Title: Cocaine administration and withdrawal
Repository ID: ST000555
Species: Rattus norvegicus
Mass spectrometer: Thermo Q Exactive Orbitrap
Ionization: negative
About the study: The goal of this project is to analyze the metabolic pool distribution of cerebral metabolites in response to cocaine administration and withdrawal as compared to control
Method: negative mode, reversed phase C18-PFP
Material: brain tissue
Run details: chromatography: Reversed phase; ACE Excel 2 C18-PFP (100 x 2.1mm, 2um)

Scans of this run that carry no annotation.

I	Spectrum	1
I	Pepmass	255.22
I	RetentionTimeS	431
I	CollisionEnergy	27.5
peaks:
mass:150.72; rel:30,
mass:180.10; rel:23,
mass:192.11; rel:26,
mass:211.01; rel:67,
mass:213.61; rel:34,
mass:223.21; rel:22,
mass:227.98; rel:45,
mass:232.12; rel:45,
mass:233.83; rel:70,
mass:235.03; rel:57,
mass:236.73; rel:1000,
mass:238.06; rel:119,
mass:246.30; rel:100,
mass:246.99; rel:98,
mass:255.01; rel:525
END

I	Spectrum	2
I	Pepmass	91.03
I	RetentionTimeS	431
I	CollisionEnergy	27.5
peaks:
mass:59.00; rel:40,
mass:70.98; rel:66,
mass:88.97; rel:42,
mass:91.03; rel:1000
END

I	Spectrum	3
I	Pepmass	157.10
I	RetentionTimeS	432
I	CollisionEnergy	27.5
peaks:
mass:98.95; rel:14,
mass:100.79; rel:15,
mass:102.02; rel:5,
mass:110.98; rel:10,
mass:112.94; rel:59,
mass:129.30; rel:16,
mass:137.92; rel:12,
mass:139.02; rel:47,
mass:157.10; rel:1000
END

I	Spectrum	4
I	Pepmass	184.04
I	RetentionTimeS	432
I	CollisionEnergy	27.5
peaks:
mass:70.85; rel:118,
mass:73.01; rel:93,
mass:88.97; rel:452,
mass:92.22; rel:100,
mass:93.03; rel:94,
mass:97.15; rel:121,
mass:101.06; rel:144,
mass:106.81; rel:34,
mass:109.04; rel:388,
mass:111.74; rel:90,
mass:113.06; rel:53,
mass:114.06; rel:51,
mass:120.97; rel:100,
mass:122.93; rel:258,
mass:124.96; rel:287,
mass:137.08; rel:46,
mass:139.09; rel:1000,
mass:140.09; rel:402,
mass:141.12; rel:127,
mass:142.06; rel:45,
mass:142.76; rel:49,
mass:155.53; rel:70,
mass:164.32; rel:90,
mass:165.06; rel:587,
mass:166.11; rel:298,
mass:167.06; rel:212,
mass:168.10; rel:58,
mass:173.96; rel:33
END

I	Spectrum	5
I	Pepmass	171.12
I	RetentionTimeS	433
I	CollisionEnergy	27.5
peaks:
mass:59.06; rel:8,
mass:74.84; rel:11,
mass:97.01; rel:11,
mass:98.99; rel:8,
mass:106.38; rel:16,
mass:108.97; rel:52,
mass:112.14; rel:19,
mass:124.89; rel:42,
mass:126.00; rel:37,
mass:127.09; rel:365,
mass:128.96; rel:11,
mass:140.02; rel:9,
mass:143.10; rel:34,
mass:152.03; rel:39,
mass:152.95; rel:129,
mass:170.95; rel:1000
END

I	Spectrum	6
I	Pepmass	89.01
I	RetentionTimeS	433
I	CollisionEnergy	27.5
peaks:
mass:60.06; rel:2,
mass:88.84; rel:1000
END

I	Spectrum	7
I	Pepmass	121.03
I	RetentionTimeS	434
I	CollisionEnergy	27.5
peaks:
mass:76.96; rel:23,
mass:120.93; rel:1000
END

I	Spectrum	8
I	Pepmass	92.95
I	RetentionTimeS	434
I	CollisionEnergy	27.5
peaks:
mass:92.90; rel:1000
END

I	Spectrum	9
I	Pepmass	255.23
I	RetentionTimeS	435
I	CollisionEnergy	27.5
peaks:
mass:124.98; rel:20,
mass:126.88; rel:22,
mass:157.36; rel:65,
mass:166.09; rel:34,
mass:187.91; rel:24,
mass:192.08; rel:45,
mass:196.95; rel:126,
mass:199.28; rel:29,
mass:205.04; rel:44,
mass:210.06; rel:44,
mass:211.16; rel:60,
mass:233.96; rel:53,
mass:236.03; rel:236,
mass:236.80; rel:1000,
mass:237.73; rel:159,
mass:240.02; rel:62,
mass:245.78; rel:174,
mass:246.86; rel:29,
mass:254.99; rel:364
END

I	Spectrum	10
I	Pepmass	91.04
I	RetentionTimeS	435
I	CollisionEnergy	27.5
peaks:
mass:59.01; rel:63,
mass:70.96; rel:101,
mass:88.93; rel:38,
mass:90.83; rel:1000
END

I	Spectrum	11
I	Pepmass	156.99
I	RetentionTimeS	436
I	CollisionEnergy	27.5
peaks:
mass:99.10; rel:21,
mass:100.93; rel:9,
mass:111.10; rel:12,
mass:112.92; rel:66,
mass:115.18; rel:14,
mass:128.14; rel:6,
mass:138.89; rel:83,
mass:157.07; rel:1000
END

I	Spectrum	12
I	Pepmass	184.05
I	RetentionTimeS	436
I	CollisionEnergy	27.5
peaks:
mass:58.93; rel:25,
mass:68.96; rel:54,
mass:73.20; rel:28,
mass:89.01; rel:507,
mass:91.80; rel:109,
mass:97.00; rel:75,
mass:101.02; rel:102,
mass:109.11; rel:145,
mass:113.08; rel:56,
mass:114.03; rel:25,
mass:121.07; rel:36,
mass:123.16; rel:39,
mass:125.09; rel:152,
mass:137.04; rel:23,
mass:138.90; rel:604,
mass:140.29; rel:203,
mass:141.09; rel:105,
mass:147.13; rel:33,
mass:155.27; rel:31,
mass:164.99; rel:1000,
mass:166.03; rel:203,
mass:167.86; rel:89,
mass:169.10; rel:24
END

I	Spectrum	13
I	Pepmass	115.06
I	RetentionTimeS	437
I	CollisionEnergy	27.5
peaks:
mass:70.90; rel:11,
mass:97.06; rel:18,
mass:115.07; rel:1000
END

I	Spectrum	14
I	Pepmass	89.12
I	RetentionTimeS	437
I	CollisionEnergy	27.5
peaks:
mass:88.24; rel:127,
mass:88.89; rel:1000
END

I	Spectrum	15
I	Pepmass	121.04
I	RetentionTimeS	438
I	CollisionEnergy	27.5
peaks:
mass:77.05; rel:37,
mass:117.91; rel:11,
mass:120.92; rel:1000
END

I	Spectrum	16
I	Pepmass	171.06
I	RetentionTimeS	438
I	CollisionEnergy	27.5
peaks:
mass:58.96; rel:16,
mass:75.02; rel:28,
mass:99.03; rel:45,
mass:103.03; rel:6,
mass:111.10; rel:16,
mass:112.84; rel:11,
mass:115.09; rel:6,
mass:125.10; rel:23,
mass:126.16; rel:31,
mass:127.05; rel:186,
mass:128.00; rel:24,
mass:151.88; rel:111,
mass:153.05; rel:252,
mass:153.96; rel:14,
mass:161.82; rel:12,
mass:171.03; rel:1000
END

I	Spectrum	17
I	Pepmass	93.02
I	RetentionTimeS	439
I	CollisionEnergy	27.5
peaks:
mass:92.91; rel:1000
END

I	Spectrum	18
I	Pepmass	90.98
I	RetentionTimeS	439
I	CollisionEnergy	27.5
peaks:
mass:58.90; rel:55,
mass:70.91; rel:62,
mass:89.02; rel:31,
mass:90.87; rel:1000
END

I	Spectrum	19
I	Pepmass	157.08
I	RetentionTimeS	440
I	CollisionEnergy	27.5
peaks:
mass:101.04; rel:9,
mass:111.05; rel:8,
mass:112.92; rel:46,
mass:113.97; rel:6,
mass:124.99; rel:9,
mass:129.11; rel:16,
mass:138.86; rel:69,
mass:156.99; rel:1000
END

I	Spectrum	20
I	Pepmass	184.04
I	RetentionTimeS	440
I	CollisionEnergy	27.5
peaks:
mass:57.32; rel:61,
mass:69.04; rel:138,
mass:88.88; rel:352,
mass:93.20; rel:54,
mass:101.10; rel:130,
mass:109.01; rel:58,
mass:113.14; rel:46,
mass:122.99; rel:24,
mass:133.19; rel:42,
mass:138.28; rel:68,
mass:139.07; rel:1000,
mass:140.01; rel:66,
mass:141.16; rel:201,
mass:153.01; rel:124,
mass:155.19; rel:91,
mass:164.94; rel:799,
mass:166.14; rel:45,
mass:167.05; rel:25,
mass:184.17; rel:47
END

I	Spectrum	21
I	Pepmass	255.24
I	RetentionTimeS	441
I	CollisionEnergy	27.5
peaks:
mass:147.74; rel:25,
mass:154.09; rel:34,
mass:181.91; rel:20,
mass:195.36; rel:23,
mass:197.07; rel:81,
mass:210.12; rel:71,
mass:211.03; rel:125,
mass:212.40; rel:24,
mass:232.93; rel:25,
mass:233.86; rel:36,
mass:235.95; rel:113,
mass:236.96; rel:1000,
mass:237.91; rel:63,
mass:240.88; rel:20,
mass:245.80; rel:207,
mass:247.17; rel:112,
mass:255.11; rel:205
END

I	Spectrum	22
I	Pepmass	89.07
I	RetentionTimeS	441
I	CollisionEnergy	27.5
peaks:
mass:71.03; rel:7,
mass:88.93; rel:1000
END

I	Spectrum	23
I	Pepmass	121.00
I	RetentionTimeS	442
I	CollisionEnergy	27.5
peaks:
mass:76.78; rel:52,
mass:92.87; rel:19,
mass:100.97; rel:8,
mass:120.96; rel:1000
END

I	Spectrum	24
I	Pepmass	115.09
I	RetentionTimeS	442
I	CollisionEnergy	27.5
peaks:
mass:87.04; rel:7,
mass:96.05; rel:9,
mass:96.89; rel:9,
mass:114.92; rel:1000
END

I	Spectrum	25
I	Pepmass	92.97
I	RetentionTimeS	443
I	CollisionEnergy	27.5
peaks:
mass:92.92; rel:1000
END

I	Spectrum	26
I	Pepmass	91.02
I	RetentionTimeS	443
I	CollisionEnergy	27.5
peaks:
mass:59.03; rel:81,
mass:70.89; rel:101,
mass:88.85; rel:42,
mass:90.94; rel:1000
END

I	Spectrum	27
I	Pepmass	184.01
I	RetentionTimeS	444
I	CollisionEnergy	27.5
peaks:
mass:68.95; rel:84,
mass:89.01; rel:384,
mass:96.06; rel:35,
mass:101.06; rel:21,
mass:108.91; rel:55,
mass:110.16; rel:21,
mass:112.99; rel:26,
mass:121.02; rel:58,
mass:123.00; rel:52,
mass:125.05; rel:92,
mass:127.00; rel:42,
mass:133.07; rel:31,
mass:139.05; rel:617,
mass:140.15; rel:62,
mass:141.06; rel:104,
mass:152.92; rel:75,
mass:157.12; rel:67,
mass:164.98; rel:1000,
mass:166.08; rel:100,
mass:175.33; rel:45
END

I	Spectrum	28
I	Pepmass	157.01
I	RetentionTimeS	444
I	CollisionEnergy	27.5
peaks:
mass:84.98; rel:9,
mass:95.07; rel:22,
mass:97.04; rel:6,
mass:111.94; rel:10,
mass:112.97; rel:81,
mass:127.70; rel:25,
mass:128.87; rel:9,
mass:138.09; rel:8,
mass:139.14; rel:37,
mass:157.15; rel:1000
END

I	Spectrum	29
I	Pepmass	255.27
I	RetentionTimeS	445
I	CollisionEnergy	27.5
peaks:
mass:169.81; rel:24,
mass:196.97; rel:28,
mass:198.29; rel:25,
mass:211.13; rel:96,
mass:212.14; rel:47,
mass:213.02; rel:50,
mass:226.24; rel:35,
mass:228.39; rel:25,
mass:236.80; rel:1000,
mass:237.81; rel:60,
mass:239.86; rel:30,
mass:244.84; rel:62,
mass:245.98; rel:145,
mass:255.16; rel:221
END

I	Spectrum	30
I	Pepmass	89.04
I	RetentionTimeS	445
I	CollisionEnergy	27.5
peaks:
mass:88.16; rel:108,
mass:88.93; rel:1000
END

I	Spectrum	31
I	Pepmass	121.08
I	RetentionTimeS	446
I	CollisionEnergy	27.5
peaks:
mass:75.92; rel:8,
mass:76.95; rel:35,
mass:120.89; rel:1000
END

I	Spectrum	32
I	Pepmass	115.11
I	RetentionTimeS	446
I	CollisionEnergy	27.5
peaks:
mass:70.95; rel:17,
mass:96.85; rel:12,
mass:114.99; rel:1000
END

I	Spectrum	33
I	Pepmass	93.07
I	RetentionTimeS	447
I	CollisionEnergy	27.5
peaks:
mass:92.93; rel:1000
END

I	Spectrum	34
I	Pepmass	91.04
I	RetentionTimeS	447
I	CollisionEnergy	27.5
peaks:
mass:58.89; rel:47,
mass:70.89; rel:52,
mass:88.94; rel:22,
mass:90.99; rel:1000
END

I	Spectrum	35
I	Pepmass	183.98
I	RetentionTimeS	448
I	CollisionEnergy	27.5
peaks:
mass:57.08; rel:80,
mass:68.86; rel:38,
mass:72.97; rel:61,
mass:81.07; rel:22,
mass:84.96; rel:35,
mass:89.02; rel:209,
mass:93.05; rel:109,
mass:100.95; rel:64,
mass:109.04; rel:68,
mass:109.93; rel:39,
mass:111.05; rel:151,
mass:112.25; rel:25,
mass:121.14; rel:30,
mass:122.88; rel:131,
mass:124.96; rel:24,
mass:126.94; rel:33,
mass:139.03; rel:1000,
mass:139.98; rel:162,
mass:141.12; rel:27,
mass:150.14; rel:33,
mass:154.00; rel:26,
mass:154.90; rel:237,
mass:165.01; rel:989,
mass:165.98; rel:125,
mass:167.24; rel:22,
mass:167.95; rel:43,
mass:173.99; rel:213,
mass:184.05; rel:101
END

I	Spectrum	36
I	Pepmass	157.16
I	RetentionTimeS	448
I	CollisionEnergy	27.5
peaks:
mass:74.92; rel:5,
mass:86.91; rel:7,
mass:100.69; rel:16,
mass:110.92; rel:9,
mass:112.95; rel:84,
mass:114.08; rel:17,
mass:125.09; rel:10,
mass:129.91; rel:9,
mass:139.09; rel:87,
mass:140.16; rel:5,
mass:157.00; rel:1000
END

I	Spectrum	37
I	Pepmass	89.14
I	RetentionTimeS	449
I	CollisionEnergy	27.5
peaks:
mass:87.96; rel:120,
mass:88.91; rel:1000
END

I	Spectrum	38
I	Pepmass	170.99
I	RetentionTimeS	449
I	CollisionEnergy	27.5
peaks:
mass:73.01; rel:19,
mass:74.96; rel:30,
mass:86.95; rel:11,
mass:96.85; rel:14,
mass:99.02; rel:16,
mass:106.15; rel:19,
mass:125.02; rel:35,
mass:125.98; rel:141,
mass:127.06; rel:443,
mass:128.07; rel:11,
mass:139.12; rel:16,
mass:141.25; rel:14,
mass:151.97; rel:18,
mass:152.98; rel:192,
mass:171.08; rel:1000
END

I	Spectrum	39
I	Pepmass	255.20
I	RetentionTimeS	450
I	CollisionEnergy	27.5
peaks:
mass:83.01; rel:27,
mass:113.02; rel:38,
mass:135.37; rel:33,
mass:167.19; rel:22,
mass:183.07; rel:66,
mass:192.04; rel:34,
mass:193.42; rel:26,
mass:195.41; rel:77,
mass:211.27; rel:186,
mass:223.89; rel:50,
mass:227.15; rel:27,
mass:228.14; rel:35,
mass:235.87; rel:344,
mass:236.96; rel:1000,
mass:237.96; rel:203,
mass:245.90; rel:135,
mass:246.94; rel:209,
mass:255.16; rel:563
END
